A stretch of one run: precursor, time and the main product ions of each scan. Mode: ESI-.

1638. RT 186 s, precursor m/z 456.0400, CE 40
Major (above 25% of base peak) | 201.0714 202.0788 203.0870
Minor (below 5%) | 82.9719 272.0743

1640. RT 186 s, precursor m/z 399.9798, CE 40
Major (above 25% of base peak) | 201.0718 202.0788 203.0871
Moderate (5-25%) | 59.0141
Minor (below 5%) | 202.9778 219.0833 235.9752

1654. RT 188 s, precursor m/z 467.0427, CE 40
Major (above 25% of base peak) | 201.0716 202.0788 203.0872
Minor (below 5%) | 202.1031 202.9781 364.0317

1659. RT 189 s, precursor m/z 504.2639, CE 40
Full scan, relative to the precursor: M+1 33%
Major (above 25% of base peak) | 201.0709 202.0788 203.0868
Minor (below 5%) | 158.9261 202.0563 202.9785 203.0521 208.2196 226.8371

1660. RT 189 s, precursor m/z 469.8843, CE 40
Major (above 25% of base peak) | 201.0711 202.0788 203.0871
Minor (below 5%) | 62.0447 155.8401 281.8063 302.8810 346.8700

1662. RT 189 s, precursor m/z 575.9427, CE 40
Major (above 25% of base peak) | 201.0715 202.0788 203.0870
Minor (below 5%) | 59.0139 177.2225 201.0292 203.0522

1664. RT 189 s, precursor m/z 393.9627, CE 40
Major (above 25% of base peak) | 201.0714 202.0788 203.0871
Moderate (5-25%) | 59.0138 217.0030
Minor (below 5%) | 174.9925 201.0927 202.9778 223.8073

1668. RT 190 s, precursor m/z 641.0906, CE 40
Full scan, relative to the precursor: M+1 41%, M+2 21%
Major (above 25% of base peak) | 201.0715 202.0788 203.0868
Minor (below 5%) | 70.0057 202.9777 219.0802 390.9070

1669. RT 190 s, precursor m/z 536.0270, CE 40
Major (above 25% of base peak) | 201.0714 202.0788 203.0869
Minor (below 5%) | 59.0139 161.9705 202.9790 249.0057 344.2749 379.9839 459.3885

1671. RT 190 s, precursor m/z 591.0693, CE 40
Major (above 25% of base peak) | 201.0717 202.0788 203.0869
Moderate (5-25%) | 114.0564
Minor (below 5%) | 59.0141 106.8574 115.9003 141.0159 202.1029

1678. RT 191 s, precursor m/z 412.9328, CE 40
Major (above 25% of base peak) | 201.0718 202.0788 203.0869
Moderate (5-25%) | 59.0140
Minor (below 5%) | 202.0116 227.9036 235.9742

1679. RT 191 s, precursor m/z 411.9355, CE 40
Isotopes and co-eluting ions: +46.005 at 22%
Major (above 25% of base peak) | 201.0712 202.0788 203.0869
Moderate (5-25%) | 59.0139
Minor (below 5%) | 84.9540 202.9798 234.9749 343.6580

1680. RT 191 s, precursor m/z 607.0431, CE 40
Major (above 25% of base peak) | 201.0713 202.0788 203.0864
Moderate (5-25%) | 202.0555
Minor (below 5%) | 59.0139 83.9232 114.0565 133.0711

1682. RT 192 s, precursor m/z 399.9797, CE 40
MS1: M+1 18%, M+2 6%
Major (above 25% of base peak) | 201.0713 202.0788 203.0870
Moderate (5-25%) | 59.0141
Minor (below 5%) | 110.9800 114.0568 217.1748 235.9750

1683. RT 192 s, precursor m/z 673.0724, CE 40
Major (above 25% of base peak) | 201.0718 202.0788 203.0868
Minor (below 5%) | 59.0139 104.0003 105.0646 177.8504 202.9792

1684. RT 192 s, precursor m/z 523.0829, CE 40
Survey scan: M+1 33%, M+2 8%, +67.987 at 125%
Major (above 25% of base peak) | 201.0717 202.0788 203.0871
Moderate (5-25%) | 364.0306
Minor (below 5%) | 50.9917 143.1102 160.0661 203.0517 218.2469 320.0416

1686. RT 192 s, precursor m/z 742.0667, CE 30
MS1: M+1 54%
Major (above 25% of base peak) | 201.0713 202.0788 203.0868
Minor (below 5%) | 96.9349 111.9858 202.9770 346.0565 601.5678

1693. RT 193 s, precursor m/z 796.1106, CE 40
Major (above 25% of base peak) | 201.0712 202.0788 203.0869
Minor (below 5%) | 146.9902 161.8839 219.0816 254.2268 524.4302 772.0693 783.8102

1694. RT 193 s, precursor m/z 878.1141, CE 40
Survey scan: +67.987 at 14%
Major (above 25% of base peak) | 201.0716 202.0788 203.0870
Minor (below 5%) | 59.0141 96.9118 104.1163 807.5826

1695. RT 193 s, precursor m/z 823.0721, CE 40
Major (above 25% of base peak) | 201.0718 202.0788 203.0871
Minor (below 5%) | 202.9773 328.2868

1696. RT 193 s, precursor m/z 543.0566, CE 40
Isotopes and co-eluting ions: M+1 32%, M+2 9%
Major (above 25% of base peak) | 201.0715 202.0788 203.0872
Minor (below 5%) | 202.9778 369.2109

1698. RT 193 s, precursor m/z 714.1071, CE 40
Major (above 25% of base peak) | 201.0713 202.0788 203.0869
Minor (below 5%) | 59.9485 102.8530 203.0522 670.6725

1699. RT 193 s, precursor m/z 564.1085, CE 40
Major (above 25% of base peak) | 201.0715 202.0788 203.0869
Minor (below 5%) | 83.9688 160.0385 203.0514 249.8590 371.1289 479.4536 499.5896

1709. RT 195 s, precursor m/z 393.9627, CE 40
Major (above 25% of base peak) | 201.0714 202.0788 203.0869
Moderate (5-25%) | 59.0141 217.0038
Minor (below 5%) | 119.0507 202.0531 203.0527 219.0821

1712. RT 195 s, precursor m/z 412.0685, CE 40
Major (above 25% of base peak) | 201.0717 202.0788 203.0870
Moderate (5-25%) | 59.0140 352.0478
Minor (below 5%) | 180.0664 202.0533 202.9775 235.9735

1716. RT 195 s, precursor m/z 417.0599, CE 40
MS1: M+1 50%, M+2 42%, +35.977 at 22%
Major (above 25% of base peak) | 201.0717 202.0788 203.0870
Moderate (5-25%) | 189.9804 217.9878 238.0026 266.0081 417.0602
Minor (below 5%) | 84.9469 207.9916

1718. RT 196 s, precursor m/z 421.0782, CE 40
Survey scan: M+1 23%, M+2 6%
Major (above 25% of base peak) | 201.0712 202.0493 202.0788 203.0867
Moderate (5-25%) | 106.0423 107.0503 218.0223 421.0795
Minor (below 5%) | 72.0092 101.9919

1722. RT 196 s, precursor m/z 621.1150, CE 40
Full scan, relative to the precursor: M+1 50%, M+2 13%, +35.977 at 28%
Major (above 25% of base peak) | 201.0716 202.0788 203.0870 237.9918 440.0401 458.0501
Moderate (5-25%) | 191.9864 286.9884 332.9927 621.1128

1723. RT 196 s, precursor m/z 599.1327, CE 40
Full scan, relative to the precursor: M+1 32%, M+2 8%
Major (above 25% of base peak) | 202.0788 203.0867 237.9920 418.0583
Moderate (5-25%) | 85.9444 191.9865 192.9944 201.0711 238.9997 269.9830

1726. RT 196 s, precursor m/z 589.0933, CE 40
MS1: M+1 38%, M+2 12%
Major (above 25% of base peak) | 201.0712 202.0788 203.0872 364.0310
Moderate (5-25%) | 320.0413
Minor (below 5%) | 117.9171 189.9513 200.9924 224.9671 245.9890

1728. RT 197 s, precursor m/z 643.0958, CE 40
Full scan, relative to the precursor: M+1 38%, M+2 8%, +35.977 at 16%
Major (above 25% of base peak) | 201.0714 202.0788 203.0870 237.9921
Moderate (5-25%) | 191.9874 269.9810 440.0406 458.0493 480.0356 643.0948

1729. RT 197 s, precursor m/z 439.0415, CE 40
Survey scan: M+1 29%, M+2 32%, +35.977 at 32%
Major (above 25% of base peak) | 201.0720 202.0788 203.0870
Moderate (5-25%) | 84.9469 189.9817 190.9888 236.9951 285.9880 331.9923 439.0445

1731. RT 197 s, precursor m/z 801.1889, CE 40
Major (above 25% of base peak) | 201.0712 202.0788 203.0871
Moderate (5-25%) | 237.9929 440.0429 458.0530 621.1133
Minor (below 5%) | 180.0698 439.0405 534.9374

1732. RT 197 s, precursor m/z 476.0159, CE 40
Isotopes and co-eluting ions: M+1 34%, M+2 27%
Major (above 25% of base peak) | 201.0715 202.0788 203.0868
Moderate (5-25%) | 119.9058 121.9214 165.9119 226.9567 272.9623 290.9730 476.0180

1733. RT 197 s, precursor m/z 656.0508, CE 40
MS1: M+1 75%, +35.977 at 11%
Major (above 25% of base peak) | 201.0712 202.0788 203.0869
Moderate (5-25%) | 476.0200
Minor (below 5%) | 119.9050 121.9214 165.9119 226.9564 272.9627 290.9719

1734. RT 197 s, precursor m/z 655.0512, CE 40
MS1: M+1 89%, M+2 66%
Major (above 25% of base peak) | 201.0714 202.0788 203.0871
Moderate (5-25%) | 275.9261 321.9322 473.9789 655.0519
Minor (below 5%) | 202.0559 566.7971 626.4108

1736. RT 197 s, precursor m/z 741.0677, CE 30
Major (above 25% of base peak) | 201.0719 202.0788 203.0869
Minor (below 5%) | 115.1533 116.1447 209.1424 210.9231 218.0784 279.8586 341.3456

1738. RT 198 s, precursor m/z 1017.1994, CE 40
Major (above 25% of base peak) | 201.0722 202.0788 203.0872
Moderate (5-25%) | 656.0499
Minor (below 5%) | 85.9317 328.3513 431.9550 461.4246 636.0305 979.8561

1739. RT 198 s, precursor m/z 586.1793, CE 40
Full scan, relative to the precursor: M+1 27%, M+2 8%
Major (above 25% of base peak) | 201.0714 202.0788 203.0870
Moderate (5-25%) | 180.0668 202.0495 405.1042
Minor (below 5%) | 90.1211 202.9786 203.0517

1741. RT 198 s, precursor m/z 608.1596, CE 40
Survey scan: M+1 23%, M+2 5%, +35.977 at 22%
Major (above 25% of base peak) | 201.0711 202.0788 203.0867
Moderate (5-25%) | 202.0499 405.1031 427.0872
Minor (below 5%) | 107.0505 202.9781 262.9803

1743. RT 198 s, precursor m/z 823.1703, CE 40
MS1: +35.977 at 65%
Major (above 25% of base peak) | 201.0715 202.0788 203.0872
Moderate (5-25%) | 643.0988
Minor (below 5%) | 142.8722 237.9944

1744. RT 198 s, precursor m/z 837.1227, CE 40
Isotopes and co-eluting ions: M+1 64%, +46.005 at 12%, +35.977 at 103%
Major (above 25% of base peak) | 201.0720 202.0788 203.0870
Moderate (5-25%) | 656.0508
Minor (below 5%) | 83.0302 114.9562 514.0095 668.7128 792.9704

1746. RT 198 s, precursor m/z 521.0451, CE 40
Major (above 25% of base peak) | 201.0715 202.0788 203.0871
Moderate (5-25%) | 191.9866 237.9937 440.0412 458.0537
Minor (below 5%) | 293.1330 423.1826 480.0340

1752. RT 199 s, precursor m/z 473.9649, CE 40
Major (above 25% of base peak) | 201.0722 202.0788 203.0871
Minor (below 5%) | 134.0608 203.0521

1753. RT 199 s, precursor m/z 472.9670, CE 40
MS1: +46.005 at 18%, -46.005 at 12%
Major (above 25% of base peak) | 201.0719 202.0788 203.0867
Minor (below 5%) | 119.0505 174.9761 253.0430

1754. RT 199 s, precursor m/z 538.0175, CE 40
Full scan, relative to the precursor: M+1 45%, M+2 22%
Major (above 25% of base peak) | 201.0713 202.0788 203.0869
Moderate (5-25%) | 237.9919
Minor (below 5%) | 96.8662 191.9867 276.9027 352.7173 423.7321 454.0917

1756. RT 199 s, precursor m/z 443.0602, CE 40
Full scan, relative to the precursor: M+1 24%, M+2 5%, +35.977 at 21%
Major (above 25% of base peak) | 201.0715 202.0788 203.0869
Moderate (5-25%) | 202.0495 443.0621
Minor (below 5%) | 107.0506 143.0567 370.9624 426.4683

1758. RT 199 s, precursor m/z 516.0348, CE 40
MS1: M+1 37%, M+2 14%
Major (above 25% of base peak) | 201.0717 202.0788 203.0867
Moderate (5-25%) | 237.9919
Minor (below 5%) | 71.9338 192.1853 202.9783 222.9298 447.4732 487.6772

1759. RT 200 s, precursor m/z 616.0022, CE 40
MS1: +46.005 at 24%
Major (above 25% of base peak) | 201.0714 202.0788 203.0869
Minor (below 5%) | 50.0689 202.0535 534.9965 600.8932

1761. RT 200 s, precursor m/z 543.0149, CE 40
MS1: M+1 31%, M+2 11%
Major (above 25% of base peak) | 201.0711 202.0788 203.0870
Moderate (5-25%) | 253.0165 297.0068 379.0090
Minor (below 5%) | 50.9359 68.0209 83.8713 202.0536

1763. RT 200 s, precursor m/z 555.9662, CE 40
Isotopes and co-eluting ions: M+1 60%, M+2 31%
Major (above 25% of base peak) | 201.0715 202.0788 203.0868
Minor (below 5%) | 68.0156 105.0099 134.0610

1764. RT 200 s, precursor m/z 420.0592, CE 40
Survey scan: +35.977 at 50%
Major (above 25% of base peak) | 201.0715 202.0788 203.0870
Minor (below 5%) | 109.9911

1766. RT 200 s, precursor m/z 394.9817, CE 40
Major (above 25% of base peak) | 201.0712 202.0788 203.0872
Moderate (5-25%) | 134.0612 202.1028
Minor (below 5%) | 59.0142 85.0297 164.9883 203.0510 273.1430

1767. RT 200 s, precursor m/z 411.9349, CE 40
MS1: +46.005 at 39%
Major (above 25% of base peak) | 201.0716 202.0788 203.0869
Moderate (5-25%) | 59.0137 235.9744
Minor (below 5%) | 115.9059 203.0314 296.9280

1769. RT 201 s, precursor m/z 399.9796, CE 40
Major (above 25% of base peak) | 201.0715 202.0788 203.0869
Moderate (5-25%) | 59.0138 235.9738
Minor (below 5%) | 324.7272 331.0328 339.1097

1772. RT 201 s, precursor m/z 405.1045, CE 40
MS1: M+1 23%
Major (above 25% of base peak) | 201.0715 202.0788 203.0871
Moderate (5-25%) | 202.0522 202.1026
Minor (below 5%) | 63.0618

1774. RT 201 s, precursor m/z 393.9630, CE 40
Major (above 25% of base peak) | 201.0709 202.0788 203.0868
Moderate (5-25%) | 59.0139 217.0038
Minor (below 5%) | 73.0469 99.9492 119.0499 174.9918

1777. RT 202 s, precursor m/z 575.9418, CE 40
Major (above 25% of base peak) | 201.0717 202.0788 203.0872
Minor (below 5%) | 59.0142 108.0956

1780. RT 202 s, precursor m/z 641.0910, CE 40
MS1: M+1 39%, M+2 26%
Major (above 25% of base peak) | 201.0718 202.0788 203.0866
Minor (below 5%) | 64.9764 142.1658 360.3964

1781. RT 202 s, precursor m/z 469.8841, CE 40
Major (above 25% of base peak) | 201.0713 202.0788 203.0870
Moderate (5-25%) | 202.1027
Minor (below 5%) | 91.9508 203.8327

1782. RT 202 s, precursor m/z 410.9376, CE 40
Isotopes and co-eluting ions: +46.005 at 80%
Major (above 25% of base peak) | 201.0723 202.0788 203.0871
Moderate (5-25%) | 59.0141 234.9770
Minor (below 5%) | 238.0313 291.7422

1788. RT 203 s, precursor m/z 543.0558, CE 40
Major (above 25% of base peak) | 201.0714 202.0788 203.0869
Minor (below 5%) | 74.0505

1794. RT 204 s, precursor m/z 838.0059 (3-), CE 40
Major (above 25% of base peak) | 201.0713 202.0788 203.0868
Moderate (5-25%) | 498.9901
Minor (below 5%) | 116.5366 309.4708 1410.9324 1738.6390 1746.0586 2428.4189

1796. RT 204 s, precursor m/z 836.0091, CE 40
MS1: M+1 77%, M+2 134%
Major (above 25% of base peak) | 201.0717 202.0788 203.0870
Minor (below 5%) | 59.9408 70.9463 164.1584 202.0400 344.0798 448.7906 660.3071

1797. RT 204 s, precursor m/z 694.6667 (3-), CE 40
Major (above 25% of base peak) | 201.0714 202.0788 203.0868
Minor (below 5%) | 101.2013 142.9721 193.5832 315.9482 426.1307 449.6840 1403.9297

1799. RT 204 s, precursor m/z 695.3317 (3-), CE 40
Major (above 25% of base peak) | 201.0711 202.0788 203.0869
Minor (below 5%) | 219.0822

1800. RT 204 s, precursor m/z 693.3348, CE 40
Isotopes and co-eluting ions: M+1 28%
Major (above 25% of base peak) | 201.0717 202.0788 203.0871
Minor (below 5%) | 202.9777 428.0265

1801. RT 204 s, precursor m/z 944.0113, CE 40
Major (above 25% of base peak) | 201.0715 202.0788 203.0869
Minor (below 5%) | 202.9771 462.9928

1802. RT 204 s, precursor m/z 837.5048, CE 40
Major (above 25% of base peak) | 201.0713 202.0788 203.0871
Minor (below 5%) | 140.9771 201.0340 202.9781 219.0841

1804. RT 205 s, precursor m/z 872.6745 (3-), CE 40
Major (above 25% of base peak) | 201.0717 202.0788 203.0870
Minor (below 5%) | 202.9780 219.0823 2199.4409 2200.2937 2428.6416

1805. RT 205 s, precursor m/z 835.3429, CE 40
Major (above 25% of base peak) | 201.0716 202.0788 203.0871

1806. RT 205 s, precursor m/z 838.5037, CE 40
Major (above 25% of base peak) | 201.0713 202.0788 203.0868
Minor (below 5%) | 219.0835 278.8294

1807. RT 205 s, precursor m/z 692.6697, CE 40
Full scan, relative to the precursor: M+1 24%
Major (above 25% of base peak) | 201.0718 202.0788 203.0870
Minor (below 5%) | 202.9783

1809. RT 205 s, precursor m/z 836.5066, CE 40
Major (above 25% of base peak) | 201.0714 202.0788 203.0869

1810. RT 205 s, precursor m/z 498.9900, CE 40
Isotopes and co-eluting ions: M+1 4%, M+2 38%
Major (above 25% of base peak) | 201.0715 202.0788 203.0871
Minor (below 5%) | 201.0345 219.0816

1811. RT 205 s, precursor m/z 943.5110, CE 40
Major (above 25% of base peak) | 201.0714 202.0788 203.0871
Minor (below 5%) | 70.9462 203.0532

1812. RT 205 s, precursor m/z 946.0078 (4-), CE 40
Major (above 25% of base peak) | 201.0712 202.0788 203.0869
Minor (below 5%) | 135.5772 191.3526 202.9781 2428.1973 2877.6572 2879.2527

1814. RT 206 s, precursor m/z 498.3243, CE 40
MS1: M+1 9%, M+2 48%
Major (above 25% of base peak) | 201.0716 202.0788 203.0870
Minor (below 5%) | 140.9760 202.9776

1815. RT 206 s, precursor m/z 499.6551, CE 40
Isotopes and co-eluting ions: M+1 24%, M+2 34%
Major (above 25% of base peak) | 201.0714 202.0788 203.0871
Minor (below 5%) | 201.0496 202.9775

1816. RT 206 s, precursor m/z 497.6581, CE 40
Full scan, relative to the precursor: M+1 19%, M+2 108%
Major (above 25% of base peak) | 201.0714 202.0788 203.0871
Minor (below 5%) | 202.9784

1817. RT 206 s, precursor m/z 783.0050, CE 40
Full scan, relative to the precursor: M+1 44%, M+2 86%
Major (above 25% of base peak) | 201.0714 202.0788 203.0868
Minor (below 5%) | 202.9774 203.0520 607.1406

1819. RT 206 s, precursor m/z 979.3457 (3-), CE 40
Major (above 25% of base peak) | 201.0715 202.0788 203.0871
Minor (below 5%) | 202.9787 219.0822 1735.2454 1826.1073 2428.7195 2875.1057 2886.5835

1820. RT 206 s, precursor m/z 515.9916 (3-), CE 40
Major (above 25% of base peak) | 201.0712 202.0788 203.0868
Minor (below 5%) | 140.9769 203.0516 607.1301

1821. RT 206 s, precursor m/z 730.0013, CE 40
Major (above 25% of base peak) | 201.0714 202.0788 203.0870
Minor (below 5%) | 202.9771 219.0831

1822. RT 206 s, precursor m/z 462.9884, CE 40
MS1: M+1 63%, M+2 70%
Major (above 25% of base peak) | 201.0714 202.0788 203.0868
Minor (below 5%) | 70.9464 72.9432 140.9761 142.9733 202.9774

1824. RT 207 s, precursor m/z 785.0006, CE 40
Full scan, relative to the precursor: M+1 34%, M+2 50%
Major (above 25% of base peak) | 201.0712 202.0788 203.0869
Minor (below 5%) | 219.0819

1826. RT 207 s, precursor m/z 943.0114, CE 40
Major (above 25% of base peak) | 201.0720 202.0788 203.0870
Minor (below 5%) | 202.0532 202.9789 219.0824

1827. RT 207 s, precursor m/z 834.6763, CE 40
Major (above 25% of base peak) | 201.0713 202.0788 203.0869
Minor (below 5%) | 202.9781

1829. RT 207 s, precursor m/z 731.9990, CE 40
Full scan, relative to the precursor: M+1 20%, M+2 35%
Major (above 25% of base peak) | 201.0715 202.0788 203.0869
Minor (below 5%) | 219.0821

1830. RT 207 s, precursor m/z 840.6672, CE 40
Major (above 25% of base peak) | 201.0715 202.0788 203.0870
Minor (below 5%) | 201.0494

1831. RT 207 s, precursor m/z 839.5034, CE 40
Major (above 25% of base peak) | 201.0712 202.0788 203.0871
Minor (below 5%) | 142.9732 202.9778 219.0822

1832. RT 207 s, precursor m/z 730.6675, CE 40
Major (above 25% of base peak) | 201.0716 202.0788 203.0870
Minor (below 5%) | 202.9768

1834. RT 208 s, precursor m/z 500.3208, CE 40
Major (above 25% of base peak) | 201.0717 202.0788 203.0870
Minor (below 5%) | 219.0813

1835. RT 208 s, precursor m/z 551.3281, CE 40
Major (above 25% of base peak) | 201.0717 202.0788 203.0869
Minor (below 5%) | 202.0582 203.0537

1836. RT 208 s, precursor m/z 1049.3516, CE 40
Major (above 25% of base peak) | 201.0716 202.0788 203.0870

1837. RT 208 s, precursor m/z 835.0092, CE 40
Major (above 25% of base peak) | 201.0713 202.0788 203.0871

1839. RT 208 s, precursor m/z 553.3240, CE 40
Major (above 25% of base peak) | 201.0718 202.0788 203.0871
Minor (below 5%) | 202.9781 219.0813

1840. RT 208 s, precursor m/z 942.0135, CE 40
Major (above 25% of base peak) | 201.0715 202.0788 203.0869
Minor (below 5%) | 202.9787 219.0812

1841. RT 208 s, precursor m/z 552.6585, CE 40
Major (above 25% of base peak) | 201.0713 202.0788 203.0867
Minor (below 5%) | 201.0493 202.9776 219.0815

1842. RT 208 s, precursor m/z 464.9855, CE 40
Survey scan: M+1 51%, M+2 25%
Major (above 25% of base peak) | 201.0715 202.0788 203.0870
Minor (below 5%) | 203.0348 219.0830

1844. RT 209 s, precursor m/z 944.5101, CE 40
Major (above 25% of base peak) | 201.0714 202.0788 203.0872
Minor (below 5%) | 70.9462 202.9783 219.0824 220.0860

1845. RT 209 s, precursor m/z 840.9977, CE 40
Major (above 25% of base peak) | 201.0714 202.0788 203.0868
Minor (below 5%) | 202.9774 219.0817

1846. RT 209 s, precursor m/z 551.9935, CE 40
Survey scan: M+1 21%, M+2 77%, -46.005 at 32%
Major (above 25% of base peak) | 201.0717 202.0788 203.0871
Minor (below 5%) | 202.9779 219.0817

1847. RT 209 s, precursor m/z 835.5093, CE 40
Major (above 25% of base peak) | 201.0715 202.0788 203.0870
Minor (below 5%) | 202.0572 203.0333

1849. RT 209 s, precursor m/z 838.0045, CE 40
Major (above 25% of base peak) | 201.0718 202.0788 203.0872
Minor (below 5%) | 104.9285 140.9769 193.9784 202.9773 203.0516 267.9713 306.9626

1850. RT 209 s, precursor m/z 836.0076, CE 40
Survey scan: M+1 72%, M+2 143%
Major (above 25% of base peak) | 201.0715 202.0788 203.0870
Minor (below 5%) | 67.9456 167.0987

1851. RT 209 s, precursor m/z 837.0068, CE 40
Major (above 25% of base peak) | 201.0714 202.0788 203.0870
Minor (below 5%) | 90.0616 140.9768 219.0820 230.8133 247.1220 352.6738 827.4044

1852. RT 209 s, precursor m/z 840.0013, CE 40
Major (above 25% of base peak) | 201.0717 202.0788 203.0870
Minor (below 5%) | 53.0557 203.0514

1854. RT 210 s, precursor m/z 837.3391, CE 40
Major (above 25% of base peak) | 201.0717 202.0788 203.0872
Minor (below 5%) | 52.0481 61.9691 87.9730 115.0157 140.9773 142.9738 166.1670

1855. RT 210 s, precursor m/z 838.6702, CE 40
Major (above 25% of base peak) | 201.0720 202.0788 203.0871
Minor (below 5%) | 54.0524 202.9789 203.0338 216.2132 354.0715 652.4923

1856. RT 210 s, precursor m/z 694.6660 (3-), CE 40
Major (above 25% of base peak) | 201.0714 202.0788 203.0873
Minor (below 5%) | 87.2647 129.1861 141.3327 197.6826 202.9786 1413.5999 1717.0667

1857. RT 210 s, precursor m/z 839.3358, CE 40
Major (above 25% of base peak) | 201.0716 202.0788 203.0867
Minor (below 5%) | 55.0070 321.2206 410.9860

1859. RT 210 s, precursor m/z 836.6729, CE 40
Major (above 25% of base peak) | 201.0715 202.0788 203.0870
Minor (below 5%) | 51.9047 70.9463 417.8890

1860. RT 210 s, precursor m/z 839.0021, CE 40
Major (above 25% of base peak) | 201.0713 202.0788 203.0869
Moderate (5-25%) | 202.0559
Minor (below 5%) | 142.9733 167.8716 765.0114

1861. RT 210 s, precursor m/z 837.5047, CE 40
Major (above 25% of base peak) | 201.0715 202.0788 203.0870
Minor (below 5%) | 70.9464 172.2061 202.1030 683.0146 789.2307

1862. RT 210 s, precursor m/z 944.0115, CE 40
Major (above 25% of base peak) | 201.0715 202.0788 203.0869
Moderate (5-25%) | 70.9464
Minor (below 5%) | 77.0805 116.9208 140.9754 721.4647 820.2063

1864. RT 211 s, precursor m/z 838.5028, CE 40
Major (above 25% of base peak) | 201.0715 202.0788 203.0866
Minor (below 5%) | 70.9456 142.9729 263.0885 684.1440

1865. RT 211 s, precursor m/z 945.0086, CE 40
Major (above 25% of base peak) | 201.0716 202.0788 203.0870
Minor (below 5%) | 62.0097 70.9465 125.9479 197.9738 209.1253

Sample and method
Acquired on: Thermo Orbitrap Exploris 120
Sample: run type: pooled QC; material: Colon; chromatography: HILIC; Atlantis Premier BEH Z-HILIC Column (2.1 × 100 mm, 1.7 μm)
Project: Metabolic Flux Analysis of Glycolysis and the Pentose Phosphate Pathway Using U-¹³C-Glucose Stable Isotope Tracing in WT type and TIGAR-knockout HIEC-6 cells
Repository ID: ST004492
